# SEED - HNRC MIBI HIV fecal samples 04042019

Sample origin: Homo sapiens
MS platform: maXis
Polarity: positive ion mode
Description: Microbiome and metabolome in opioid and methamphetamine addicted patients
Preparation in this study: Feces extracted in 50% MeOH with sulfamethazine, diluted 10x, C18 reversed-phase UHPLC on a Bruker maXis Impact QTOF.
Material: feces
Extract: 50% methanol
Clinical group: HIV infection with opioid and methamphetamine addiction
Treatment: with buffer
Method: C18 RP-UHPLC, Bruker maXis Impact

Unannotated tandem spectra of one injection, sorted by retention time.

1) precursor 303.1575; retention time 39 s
191.1023 / 31%
192.0949 / 5%
255.1367 / 9%
267.1353 / 17%
303.1578 / 100%

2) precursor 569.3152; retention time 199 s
82.9451 / 2%
86.0969 / 4%
120.0814 / 2%
136.0763 / 4%
203.0682 / 2%
569.3134 / 100%

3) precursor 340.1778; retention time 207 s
133.0850 / 100%
177.1075 / 48%
337.6707 / 41%
340.1803 / 66%

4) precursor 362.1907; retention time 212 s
89.0598 / 73%
133.0870 / 34%
144.0744 / 11%
177.1121 / 29%
189.0429 / 11%
362.1889 / 100%

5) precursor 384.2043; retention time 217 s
84.0784 / 8%
87.0445 / 11%
89.0599 / 28%
103.0352 / 9%
128.9515 / 7%
133.0844 / 22%
166.0843 / 7%
177.1099 / 10%
381.6977 / 17%
384.2038 / 100%

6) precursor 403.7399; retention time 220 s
73.0263 / 9%
89.0591 / 100%
90.0603 / 7%
93.0731 / 8%
102.0685 / 6%
120.0809 / 21%
124.0801 / 6%
129.1030 / 9%
133.0860 / 81%
161.0616 / 6%
174.0738 / 7%
177.1111 / 66%
221.1353 / 15%
229.1562 / 6%
233.0708 / 10%
261.1311 / 6%
277.1018 / 10%
331.1720 / 6%

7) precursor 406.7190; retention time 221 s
89.0596 / 35%
133.0838 / 16%
404.2018 / 15%
406.7184 / 100%

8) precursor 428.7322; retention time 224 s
86.0949 / 13%
89.0597 / 17%
120.0791 / 10%
129.0994 / 16%
133.0869 / 14%
166.0889 / 9%
428.7340 / 100%

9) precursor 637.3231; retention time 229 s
343.1653 / 33%
344.1727 / 100%
345.1759 / 22%
346.1791 / 2%
469.2574 / 18%
470.2599 / 7%
512.2393 / 14%
513.2419 / 5%
637.3235 / 39%

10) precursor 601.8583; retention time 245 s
84.0450 / 9%
84.0779 / 13%
89.0604 / 60%
90.0640 / 9%
102.0648 / 10%
113.0607 / 8%
124.0803 / 26%
129.1033 / 10%
130.0674 / 10%
133.0853 / 100%
134.0885 / 11%
144.0773 / 59%
166.0895 / 34%
177.1108 / 41%
188.1058 / 11%
221.1392 / 23%
331.1697 / 8%
392.2016 / 14%

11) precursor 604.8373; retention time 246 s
89.0591 / 25%
113.0582 / 14%
129.1010 / 8%
133.0843 / 14%
144.0778 / 15%
154.0976 / 4%
166.0890 / 10%
177.1112 / 11%
188.1027 / 4%
241.0995 / 13%
245.1653 / 5%
392.1996 / 18%
519.2258 / 11%
521.2405 / 8%
537.2386 / 8%
538.2378 / 4%
539.2527 / 4%
604.8385 / 100%

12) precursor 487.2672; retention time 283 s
361.1759 / 6%
485.2508 / 18%
487.2665 / 100%

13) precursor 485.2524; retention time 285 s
209.1313 / 6%
213.1643 / 5%
319.2438 / 6%
337.2487 / 9%
412.2822 / 17%
413.2704 / 10%
470.2801 / 7%
485.2512 / 100%

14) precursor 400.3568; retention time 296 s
398.3426 / 100%
400.3578 / 95%

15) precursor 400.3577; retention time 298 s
398.3431 / 11%
400.3582 / 100%

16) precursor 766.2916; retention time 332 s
587.1824 / 2%
610.2410 / 4%
766.2905 / 100%

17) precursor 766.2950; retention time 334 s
129.1006 / 3%
587.1829 / 4%
766.2921 / 100%

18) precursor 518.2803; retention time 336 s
395.2252 / 18%
411.2223 / 22%
413.2351 / 39%
414.2434 / 11%
429.2289 / 100%
430.2289 / 17%
431.2480 / 43%
432.2552 / 9%
435.2462 / 13%
436.2627 / 8%
437.2670 / 6%
447.2426 / 74%
448.2478 / 17%
449.2581 / 20%
465.2501 / 43%
466.2561 / 18%
467.2702 / 9%
475.2347 / 6%

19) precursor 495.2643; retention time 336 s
413.2645 / 4%
429.2330 / 3%
435.2487 / 100%
436.2498 / 24%
437.2598 / 12%

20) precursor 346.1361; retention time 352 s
136.9214 / 100%
138.9259 / 3%
154.9321 / 40%
156.9277 / 4%
164.9307 / 3%
172.9422 / 12%
225.1503 / 5%
305.1098 / 10%
323.1175 / 6%
341.1264 / 5%

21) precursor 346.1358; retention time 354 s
136.9207 / 100%
154.9328 / 33%
172.9431 / 18%
323.1225 / 5%

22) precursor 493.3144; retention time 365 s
184.0709 / 11%
220.9340 / 5%
493.3135 / 100%

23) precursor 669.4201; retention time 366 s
129.1022 / 1%
484.2431 / 1%
669.4182 / 100%

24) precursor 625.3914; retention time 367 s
393.9720 / 3%
413.9759 / 2%
455.9873 / 3%
475.9937 / 2%
477.9906 / 5%
540.0054 / 11%
541.0112 / 2%
558.0186 / 4%
622.0295 / 100%
623.0313 / 25%
625.3931 / 28%

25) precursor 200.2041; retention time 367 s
88.0769 / 23%
102.0922 / 14%
117.2491 / 5%
200.2039 / 100%

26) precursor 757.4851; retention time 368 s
757.4840 / 100%

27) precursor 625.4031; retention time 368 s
393.9780 / 3%
413.9858 / 2%
455.9940 / 3%
476.0001 / 3%
477.9988 / 5%
540.0160 / 13%
541.0167 / 2%
558.0251 / 4%
622.0394 / 100%
623.0417 / 24%
625.4030 / 15%

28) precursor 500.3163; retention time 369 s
89.0628 / 7%
133.0903 / 8%
144.0820 / 2%
147.0859 / 4%
177.1186 / 3%
191.1158 / 2%
199.1029 / 2%
305.1678 / 2%
349.1979 / 3%
393.2232 / 3%
437.2530 / 5%
451.2483 / 2%
465.2663 / 2%
481.2807 / 4%
495.2736 / 3%
497.3087 / 3%
497.8087 / 2%
500.3145 / 100%

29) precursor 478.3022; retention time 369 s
89.0633 / 8%
124.0844 / 2%
133.0904 / 10%
147.0858 / 5%
173.1024 / 2%
177.1192 / 4%
191.1132 / 2%
199.1021 / 2%
305.1687 / 4%
349.1990 / 4%
393.2261 / 4%
421.2356 / 2%
437.2512 / 5%
451.2486 / 3%
465.2650 / 3%
475.2933 / 5%
475.7932 / 3%
478.3009 / 100%

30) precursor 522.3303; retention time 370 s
89.0628 / 5%
124.0848 / 1%
133.0904 / 6%
144.0824 / 2%
147.0854 / 2%
177.1187 / 4%
305.1685 / 2%
349.1967 / 2%
393.2242 / 3%
437.2527 / 4%
451.2491 / 1%
465.2637 / 1%
481.2824 / 4%
495.2755 / 2%
519.3198 / 3%
519.8199 / 2%
520.3217 / 1%
522.3289 / 100%

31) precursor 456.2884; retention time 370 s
89.0636 / 15%
133.0908 / 11%
147.0857 / 14%
173.1027 / 3%
177.1203 / 4%
233.0760 / 5%
277.1073 / 5%
305.1722 / 7%
331.1823 / 3%
349.2000 / 6%
377.2068 / 4%
393.2243 / 7%
407.2200 / 4%
421.2383 / 6%
437.2533 / 6%
451.2462 / 5%
453.2780 / 7%
456.2869 / 100%

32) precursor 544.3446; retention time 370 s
89.0627 / 6%
102.0706 / 1%
124.0852 / 1%
133.0900 / 6%
144.0814 / 2%
147.0855 / 2%
166.0960 / 1%
177.1179 / 3%
349.1989 / 2%
393.2232 / 2%
437.2531 / 3%
481.2797 / 3%
495.2744 / 1%
525.3096 / 4%
539.3026 / 2%
541.3343 / 2%
541.8376 / 2%
544.3427 / 100%

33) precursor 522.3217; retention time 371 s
87.0457 / 1%
89.0609 / 4%
133.0877 / 8%
144.0790 / 3%
147.0832 / 2%
177.1153 / 4%
184.0767 / 9%
191.1116 / 2%
199.0977 / 2%
305.1631 / 2%
349.1907 / 2%
393.2167 / 3%
437.2441 / 3%
481.2717 / 4%
482.2774 / 1%
519.3099 / 3%
519.8127 / 2%
522.3203 / 100%

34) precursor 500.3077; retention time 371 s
89.0613 / 6%
133.0884 / 9%
144.0795 / 3%
147.0840 / 5%
177.1165 / 3%
277.1000 / 2%
313.2816 / 1%
349.1931 / 3%
393.2192 / 2%
421.2297 / 2%
437.2440 / 4%
451.2423 / 2%
457.2390 / 3%
481.2735 / 4%
495.2669 / 4%
497.2994 / 3%
497.7991 / 3%
500.3062 / 100%

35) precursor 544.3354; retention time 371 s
89.0615 / 5%
124.0824 / 2%
133.0885 / 8%
144.0787 / 2%
147.0844 / 1%
166.0941 / 1%
177.1149 / 3%
188.1080 / 1%
349.1899 / 2%
393.2175 / 2%
437.2477 / 2%
481.2681 / 2%
482.2737 / 1%
495.2635 / 1%
525.3002 / 2%
539.2914 / 2%
541.3260 / 2%
544.3334 / 100%

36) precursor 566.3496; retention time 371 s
87.0478 / 1%
89.0610 / 4%
124.0826 / 1%
133.0873 / 6%
144.0790 / 2%
147.0836 / 2%
166.0929 / 1%
177.1168 / 2%
294.2108 / 1%
393.2226 / 2%
437.2466 / 2%
481.2741 / 4%
495.2702 / 1%
525.2971 / 2%
539.3017 / 1%
563.3404 / 2%
563.8405 / 2%
566.3466 / 100%

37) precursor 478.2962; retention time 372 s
89.0608 / 10%
95.0876 / 4%
133.0881 / 15%
147.0808 / 7%
173.0996 / 3%
184.0809 / 5%
191.1063 / 3%
215.0940 / 4%
233.0789 / 5%
306.2849 / 6%
337.2807 / 22%
338.2883 / 8%
349.1873 / 8%
437.2445 / 9%
465.2499 / 5%
475.2849 / 8%
475.7804 / 5%
478.2919 / 100%

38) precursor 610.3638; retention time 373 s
90.0552 / 2%
133.0853 / 9%
144.0764 / 4%
166.0910 / 2%
177.1106 / 2%
272.2239 / 6%
294.2045 / 2%
316.1858 / 100%
317.1899 / 17%
337.2335 / 3%
339.2518 / 3%
525.2928 / 2%
607.3517 / 2%
608.3589 / 2%
610.3611 / 61%

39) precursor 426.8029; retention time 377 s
90.0546 / 42%
183.1729 / 7%
223.1361 / 17%
241.1479 / 13%
243.1633 / 7%
259.1563 / 8%
266.1786 / 93%
267.1836 / 14%
272.2197 / 12%
284.1891 / 88%
285.1956 / 13%
302.2010 / 34%
303.2034 / 10%
310.1690 / 100%
311.1726 / 22%
328.1793 / 70%
329.1821 / 13%
399.2174 / 13%

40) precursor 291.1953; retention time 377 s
81.9946 / 8%
90.0551 / 7%
112.0346 / 9%
128.0026 / 14%
142.9867 / 6%
223.1382 / 35%
225.1532 / 7%
235.0587 / 10%
241.1454 / 30%
243.1599 / 8%
259.1577 / 16%
264.1642 / 11%
266.1784 / 100%
267.1810 / 19%
282.1704 / 11%
283.1431 / 7%
284.1890 / 75%
285.1949 / 9%

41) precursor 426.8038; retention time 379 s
90.0543 / 45%
109.1001 / 10%
142.9879 / 9%
223.1356 / 19%
241.1429 / 19%
259.1572 / 11%
266.1789 / 100%
267.1827 / 19%
284.1880 / 79%
285.1953 / 14%
302.2024 / 38%
303.2025 / 9%
310.1689 / 95%
311.1756 / 16%
328.1782 / 57%
329.1812 / 12%
346.1869 / 12%
399.2169 / 11%

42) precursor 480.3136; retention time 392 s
89.0604 / 3%
97.1047 / 3%
98.9819 / 4%
109.1020 / 4%
121.1030 / 4%
133.0867 / 3%
135.1169 / 3%
155.0122 / 5%
165.0936 / 5%
216.0662 / 4%
308.2985 / 12%
309.3012 / 3%
339.2920 / 98%
340.2936 / 31%
341.3003 / 3%
353.1785 / 5%
478.2876 / 100%
478.7888 / 52%

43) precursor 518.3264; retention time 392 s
89.0609 / 60%
121.0659 / 72%
133.0869 / 100%
144.0781 / 28%
147.0806 / 36%
165.0924 / 35%
166.0923 / 19%
177.1142 / 40%
184.0744 / 20%
233.1922 / 80%
234.1959 / 22%
277.2197 / 59%
363.1813 / 11%
407.2075 / 42%
451.2342 / 42%
452.2387 / 15%
459.2536 / 18%
495.2637 / 31%

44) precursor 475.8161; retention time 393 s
87.0454 / 13%
89.0614 / 68%
93.0710 / 13%
102.0689 / 11%
121.0668 / 100%
133.0884 / 70%
147.0837 / 27%
149.0983 / 12%
165.0941 / 33%
177.1158 / 29%
233.1956 / 85%
234.1987 / 12%
277.2220 / 35%
287.1537 / 12%
363.1873 / 18%
407.2141 / 35%
451.2410 / 34%
452.2451 / 11%

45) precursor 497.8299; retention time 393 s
89.0614 / 69%
121.0668 / 95%
133.0882 / 100%
144.0797 / 14%
147.0830 / 31%
149.0988 / 15%
165.0944 / 31%
177.1161 / 44%
184.0775 / 39%
233.1954 / 88%
234.1993 / 19%
277.2227 / 43%
363.1874 / 18%
407.2129 / 40%
451.2421 / 35%
494.3296 / 18%
495.2668 / 26%
495.3315 / 65%

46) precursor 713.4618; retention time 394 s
133.0885 / 1%
710.5123 / 1%
713.4619 / 100%

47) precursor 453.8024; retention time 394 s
87.0447 / 6%
89.0611 / 36%
91.0560 / 11%
93.0717 / 15%
102.0701 / 11%
119.0523 / 6%
121.0670 / 83%
122.0704 / 9%
124.0828 / 8%
133.0886 / 34%
135.0827 / 6%
147.0834 / 17%
165.0947 / 16%
177.1170 / 7%
233.1946 / 24%
277.2223 / 9%
450.3029 / 13%
451.3032 / 100%

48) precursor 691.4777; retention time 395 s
87.0457 / 8%
89.0612 / 47%
121.0669 / 27%
131.0725 / 7%
133.0882 / 82%
147.0830 / 24%
149.0987 / 11%
165.0942 / 28%
175.1003 / 7%
177.1156 / 31%
191.1103 / 7%
209.1210 / 9%
233.1949 / 88%
234.1981 / 16%
259.2110 / 10%
277.2220 / 100%
278.2252 / 21%
321.2490 / 10%

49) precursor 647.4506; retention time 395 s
87.0457 / 7%
89.0611 / 44%
121.0668 / 30%
133.0882 / 76%
134.0918 / 6%
147.0831 / 25%
149.0987 / 11%
163.1149 / 6%
165.0941 / 32%
177.1157 / 27%
191.1108 / 7%
209.1214 / 10%
233.1946 / 96%
234.1981 / 18%
259.2105 / 9%
277.2220 / 100%
278.2256 / 21%
321.2491 / 8%

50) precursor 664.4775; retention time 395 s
89.0612 / 37%
121.0669 / 19%
133.0882 / 84%
147.0831 / 17%
165.0941 / 28%
177.1155 / 39%
209.1212 / 12%
221.1424 / 10%
233.1949 / 72%
234.1983 / 13%
259.2109 / 9%
277.2220 / 100%
278.2253 / 20%
321.2490 / 14%
535.3220 / 10%
647.4495 / 32%
648.4535 / 14%
664.4766 / 36%

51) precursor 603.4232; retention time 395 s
87.0455 / 6%
89.0613 / 46%
121.0668 / 39%
133.0883 / 70%
135.0834 / 5%
147.0832 / 28%
149.0988 / 11%
163.1146 / 6%
165.0941 / 36%
177.1159 / 24%
191.1103 / 5%
209.1214 / 11%
233.1948 / 100%
234.1982 / 19%
259.2105 / 7%
277.2220 / 94%
278.2257 / 19%
321.2488 / 6%

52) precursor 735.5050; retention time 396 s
87.0455 / 10%
89.0612 / 49%
121.0668 / 21%
131.0724 / 10%
133.0882 / 96%
147.0830 / 21%
149.0988 / 11%
165.0941 / 26%
175.0995 / 10%
177.1155 / 38%
191.1102 / 8%
209.1214 / 9%
233.1947 / 81%
234.1982 / 16%
259.2108 / 11%
277.2219 / 100%
278.2252 / 20%
321.2488 / 12%

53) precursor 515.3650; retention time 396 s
89.0605 / 42%
93.0706 / 4%
121.0660 / 64%
122.0693 / 6%
133.0873 / 45%
135.0820 / 6%
147.0819 / 31%
149.0979 / 12%
163.1138 / 6%
165.0929 / 41%
166.0961 / 5%
177.1159 / 12%
209.1199 / 11%
233.1931 / 100%
234.1963 / 18%
277.2200 / 60%
278.2238 / 12%
403.2379 / 5%

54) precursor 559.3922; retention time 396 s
89.0604 / 43%
121.0661 / 49%
122.0691 / 5%
133.0873 / 58%
135.0823 / 6%
147.0820 / 30%
149.0975 / 11%
163.1133 / 7%
165.0928 / 39%
166.0960 / 5%
177.1152 / 19%
209.1200 / 11%
233.1931 / 100%
234.1963 / 19%
259.2099 / 4%
277.2201 / 80%
278.2236 / 17%
447.2659 / 5%

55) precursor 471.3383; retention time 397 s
89.0606 / 42%
93.0710 / 8%
119.0503 / 6%
121.0660 / 97%
122.0692 / 11%
133.0873 / 38%
135.0822 / 7%
147.0818 / 35%
149.0978 / 10%
165.0928 / 52%
166.0958 / 6%
177.1177 / 11%
209.1198 / 14%
233.1930 / 100%
234.1966 / 19%
277.2197 / 53%
278.2233 / 12%
359.2105 / 12%

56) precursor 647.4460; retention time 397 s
87.0448 / 8%
89.0607 / 50%
121.0661 / 30%
131.0719 / 6%
133.0874 / 79%
134.0906 / 6%
147.0821 / 28%
149.0975 / 11%
165.0930 / 31%
177.1146 / 27%
191.1090 / 6%
209.1195 / 10%
233.1930 / 95%
234.1966 / 18%
259.2088 / 8%
277.2200 / 100%
278.2233 / 21%
321.2469 / 7%

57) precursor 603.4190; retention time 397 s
87.0451 / 6%
89.0605 / 46%
121.0659 / 35%
133.0873 / 63%
134.0910 / 5%
147.0819 / 28%
149.0976 / 12%
163.1143 / 5%
165.0928 / 32%
177.1148 / 21%
209.1196 / 10%
233.1930 / 100%
234.1963 / 18%
259.2087 / 7%
277.2198 / 85%
278.2231 / 17%
321.1871 / 5%
321.2468 / 5%

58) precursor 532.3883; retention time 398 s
89.0600 / 47%
121.0650 / 54%
133.0863 / 81%
147.0810 / 29%
149.0968 / 9%
165.0916 / 59%
166.0952 / 7%
177.1131 / 32%
209.1183 / 24%
233.1913 / 97%
234.1948 / 16%
277.2179 / 100%
278.2211 / 20%
321.2441 / 11%
403.2350 / 39%
404.2389 / 9%
515.3604 / 26%
516.3644 / 9%

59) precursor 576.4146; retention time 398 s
89.0600 / 40%
121.0651 / 33%
133.0864 / 81%
147.0809 / 22%
149.0963 / 8%
165.0916 / 42%
177.1133 / 34%
209.1185 / 17%
221.1394 / 7%
233.1915 / 81%
234.1947 / 15%
277.2179 / 100%
278.2214 / 22%
321.2448 / 12%
447.2615 / 22%
559.3875 / 30%
560.3898 / 11%
576.4135 / 12%

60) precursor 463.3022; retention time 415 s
61.0697 / 3%
81.0688 / 2%
89.0593 / 2%
90.9783 / 2%
109.0992 / 2%
337.1628 / 2%
397.2420 / 3%
415.1870 / 2%
415.2542 / 2%
421.2724 / 3%
433.2589 / 2%
451.2239 / 2%
451.2671 / 2%
463.3027 / 100%

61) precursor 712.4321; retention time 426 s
128.9531 / 5%
220.9375 / 4%
345.2470 / 4%
712.4332 / 100%

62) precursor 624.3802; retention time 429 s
393.9711 / 3%
455.9886 / 2%
475.9950 / 3%
477.9894 / 4%
540.0060 / 11%
558.0197 / 3%
622.0284 / 100%
624.3790 / 4%

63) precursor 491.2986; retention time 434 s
128.9535 / 2%
184.0707 / 1%
474.3026 / 2%
489.2768 / 1%
491.2976 / 100%

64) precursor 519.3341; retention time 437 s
133.0834 / 13%
177.1121 / 8%
481.3656 / 18%
516.8259 / 5%
519.3305 / 100%

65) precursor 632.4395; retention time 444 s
101.0592 / 100%
102.0609 / 14%
135.1136 / 6%
165.0892 / 8%
191.1080 / 9%
233.1411 / 6%
233.1897 / 27%
277.2181 / 30%
278.2210 / 9%
317.2111 / 6%
632.4390 / 41%

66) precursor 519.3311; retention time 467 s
364.1754 / 3%
519.3298 / 100%

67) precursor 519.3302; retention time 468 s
251.0465 / 5%
519.3306 / 100%

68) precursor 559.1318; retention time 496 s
128.9540 / 7%
225.0406 / 6%
225.0652 / 6%
226.0415 / 5%
266.9976 / 6%
267.9965 / 5%
268.9979 / 8%
281.0547 / 9%
285.0103 / 5%
287.0058 / 6%
299.0645 / 5%
301.0578 / 5%
375.0652 / 7%
559.1317 / 100%

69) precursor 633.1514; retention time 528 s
73.0475 / 4%
223.0636 / 8%
224.0641 / 4%
225.0597 / 5%
266.9971 / 5%
268.9962 / 5%
281.0478 / 5%
283.0490 / 4%
287.0078 / 7%
299.0624 / 4%
300.0556 / 3%
301.0630 / 5%
355.0704 / 13%
356.0719 / 7%
357.0664 / 14%
358.0709 / 6%
373.0983 / 5%
633.1501 / 100%

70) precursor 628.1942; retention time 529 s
149.0445 / 10%
207.0303 / 14%
223.0624 / 60%
224.0651 / 19%
225.0457 / 16%
266.9983 / 32%
267.9990 / 9%
281.0521 / 27%
285.0088 / 24%
299.0612 / 25%
300.0630 / 9%
341.0172 / 19%
355.0707 / 100%
356.0718 / 37%
357.0698 / 18%
359.0330 / 9%
371.1041 / 16%
625.3946 / 10%

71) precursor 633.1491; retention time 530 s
73.0469 / 5%
225.0665 / 5%
267.0005 / 5%
268.9871 / 5%
281.0487 / 5%
282.0559 / 6%
285.0042 / 5%
301.0724 / 5%
355.0687 / 8%
356.0742 / 9%
357.0693 / 13%
358.0710 / 8%
633.1506 / 100%

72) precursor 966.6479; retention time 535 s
177.1110 / 3%
945.6688 / 4%
946.6581 / 3%
966.6523 / 100%

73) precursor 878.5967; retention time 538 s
117.0908 / 1%
254.2106 / 2%
255.2142 / 1%
675.4493 / 1%
857.6041 / 1%
857.6497 / 1%
858.6310 / 1%
878.5955 / 100%

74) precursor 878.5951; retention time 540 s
144.0732 / 2%
177.1117 / 3%
255.2115 / 2%
878.5965 / 100%
